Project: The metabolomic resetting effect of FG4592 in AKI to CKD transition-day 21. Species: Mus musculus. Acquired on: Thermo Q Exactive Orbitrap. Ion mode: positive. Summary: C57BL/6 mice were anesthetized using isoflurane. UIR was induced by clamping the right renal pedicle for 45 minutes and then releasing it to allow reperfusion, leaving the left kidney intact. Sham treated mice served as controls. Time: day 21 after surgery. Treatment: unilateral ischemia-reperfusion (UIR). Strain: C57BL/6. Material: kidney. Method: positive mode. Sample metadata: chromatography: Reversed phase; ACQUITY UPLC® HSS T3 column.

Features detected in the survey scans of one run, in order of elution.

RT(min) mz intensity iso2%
4.23 135.1 3.0e5 -
4.23 163.0 2.1e5 -
4.25 152.1 2.8e5 -
4.25 179.1 2.3e5 -
4.25 139.0 2.1e5 -
4.25 358.1 1.8e5 -
4.25 168.1 1.8e5 -
4.25 156.1 1.7e5 -
4.25 193.1 1.6e5 -
4.28 127.0 2.2e6 19
4.28 102.1 9.8e5 -
4.28 224.1 8.5e5 -
4.28 155.0 5.8e5 -
4.28 137.1 3.9e5 -
4.28 131.1 2.9e5 -
4.28 169.1 2.6e5 -
4.28 151.0 1.7e5 -
4.28 228.2 1.5e5 -
4.30 145.0 2.3e6 -
4.30 153.0 7.6e5 -
4.30 140.0 3.2e5 -
4.30 137.1 1.5e5 -
4.33 113.0 1.5e6 -
4.33 90.1 6.4e5 -
4.33 166.1 4.9e5 -
4.33 138.1 4.5e5 -
4.33 182.1 2.8e5 -
4.33 185.1 2.3e5 -
4.33 155.1 2.3e5 -
4.33 112.1 2.2e5 -
4.33 117.1 2.2e5 -
4.33 103.0 1.8e5 -
4.33 127.1 1.7e5 -
4.35 144.1 7.1e5 -
4.35 436.3 2.2e5 -
4.35 135.0 1.7e5 -
4.38 205.1 2.5e6 -
4.38 127.0 2.1e6 -
4.38 101.1 1.9e6 -
4.38 143.0 8.9e5 -
4.38 107.0 5.6e5 -
4.38 140.0 3.5e5 -
4.38 140.1 3.5e5 -
4.38 142.1 2.3e5 -
4.40 128.1 1.1e6 -
4.40 144.1 9.2e5 -
4.40 199.2 6.7e5 -
4.40 130.1 6.4e5 -
4.40 99.1 4.5e5 -
4.40 237.1 4.3e5 -
4.40 187.1 3.2e5 -
4.40 99.0 2.8e5 -
4.40 120.1 2.2e5 -
4.40 170.1 2.0e5 -
4.40 163.0 2.0e5 -
4.40 141.1 1.6e5 -
4.43 160.0 9.3e5 -
4.43 221.1 4.6e5 -
4.43 115.0 4.5e5 -
4.43 125.1 1.9e5 -
4.46 194.1 7.4e5 -
4.46 136.1 2.7e5 -
4.46 168.1 2.0e5 -
4.46 145.1 2.0e5 -
4.46 188.1 1.7e5 -
4.48 152.1 2.5e5 -
4.48 154.1 2.0e5 -
4.48 122.1 1.8e5 -
4.51 145.0 2.6e6 -
4.51 205.1 2.5e6 -
4.51 127.0 2.2e6 -
4.51 171.1 2.1e6 -
4.51 128.1 9.6e5 -
4.51 224.1 9.5e5 -
4.51 126.1 7.9e5 -
4.51 155.1 3.0e5 -
4.53 294.2 9.9e5 -
4.53 143.0 9.5e5 -
4.53 153.0 7.8e5 -
4.53 115.0 4.9e5 -
4.53 151.1 3.7e5 -
4.53 88.0 2.9e5 -
4.53 169.1 2.5e5 -
4.53 117.1 2.1e5 -
4.53 163.0 2.0e5 -
4.53 228.2 1.5e5 -
4.55 262.2 5.4e5 -
4.55 152.1 2.6e5 -
4.58 113.0 1.5e6 -
4.58 160.0 8.7e5 -
4.58 144.1 5.4e5 -
4.58 237.2 4.3e5 -
4.58 139.0 2.3e5 -
4.58 167.1 2.0e5 -
4.58 188.1 1.8e5 -
4.60 145.1 2.3e6 -
4.60 127.0 2.0e6 -
4.60 140.1 3.4e5 -
4.60 276.1 3.4e5 -
4.60 117.1 1.8e5 -
4.63 150.0 1.7e6 -
4.63 123.1 1.5e6 -
4.63 224.1 1.1e6 -
4.63 144.1 8.5e5 -
4.63 262.2 6.4e5 -
4.63 83.1 4.0e5 -
4.63 190.1 3.6e5 -
4.63 153.1 3.6e5 -
4.63 121.1 3.0e5 -
4.63 234.1 2.6e5 -
4.63 100.1 2.5e5 -
4.63 187.1 2.4e5 -
4.63 144.0 2.1e5 -
4.66 127.1 9.4e5 -
4.66 160.0 8.3e5 -
4.66 153.0 7.6e5 -
4.66 155.0 7.0e5 -
4.66 156.0 4.7e5 -
4.66 115.0 4.4e5 -
4.66 158.1 4.1e5 -
4.66 348.1 4.0e5 -
4.66 129.1 3.7e5 -
4.66 140.1 2.8e5 -
4.66 142.1 2.6e5 -
4.66 99.0 2.5e5 -
4.66 169.1 2.5e5 -
4.66 221.2 2.1e5 -
4.66 168.1 2.1e5 -
4.68 143.0 9.8e5 -
4.68 160.1 2.6e5 -
4.68 88.1 2.5e5 -
4.68 112.1 2.1e5 -
4.70 145.0 2.2e6 -
4.70 107.1 5.0e5 -
4.70 167.1 2.2e5 -
4.70 117.1 1.8e5 -
4.70 140.0 1.6e5 -
4.70 100.1 1.6e5 -
4.73 194.1 8.8e5 -
4.73 130.1 5.1e5 -
4.73 137.1 3.6e5 -
4.73 140.1 3.5e5 -
4.73 88.1 2.8e5 -
4.73 182.1 2.4e5 -
4.73 163.1 1.5e5 -
4.76 268.1 2.2e6 -
4.76 136.1 7.3e5 -
4.76 160.0 6.4e5 -
4.76 237.2 4.1e5 -
4.76 140.0 3.3e5 -
4.76 187.1 2.7e5 -
4.76 85.0 1.9e5 -
4.78 169.1 2.7e5 -
4.78 139.0 2.1e5 -
4.78 145.1 2.1e5 -
4.81 205.1 2.5e6 2
4.83 102.1 1.7e6 -
4.83 232.1 1.6e6 5
4.83 224.1 1.3e6 -
4.83 160.0 6.7e5 -
4.83 362.1 3.0e5 -
4.83 160.1 2.7e5 -
4.83 115.1 2.4e5 -
4.83 135.1 2.3e5 -
4.83 170.1 1.7e5 -
4.83 214.1 1.6e5 -
4.83 143.1 1.6e5 -
4.86 127.0 1.9e6 -
4.86 121.1 2.2e5 -
4.86 179.1 1.8e5 -
4.86 117.1 1.8e5 -
4.86 100.1 1.7e5 -
4.86 149.1 1.6e5 -
4.89 126.1 7.1e5 -
4.89 140.1 3.3e5 -
4.91 171.1 2.0e6 -
4.91 104.1 1.2e6 -
4.91 187.0 5.9e5 -
4.91 158.1 4.7e5 -
4.91 153.1 4.5e5 -
4.91 154.1 3.1e5 -
4.91 101.1 2.4e5 -
4.91 168.1 2.1e5 -
4.91 204.1 2.0e5 -
4.91 168.9 1.7e5 -
4.93 127.0 2.1e6 16
4.93 232.1 1.7e6 -
4.93 102.1 1.0e6 -
4.93 218.1 8.8e5 -
4.93 126.1 7.4e5 -
4.93 115.0 4.4e5 -
4.93 166.1 4.2e5 -
4.93 137.1 3.1e5 -
4.93 426.1 3.0e5 -
4.93 152.1 2.1e5 -
4.93 100.1 1.9e5 -
4.93 221.2 1.7e5 -
4.93 137.1 1.6e5 -
4.96 194.1 1.1e6 -
4.96 234.1 5.2e5 -
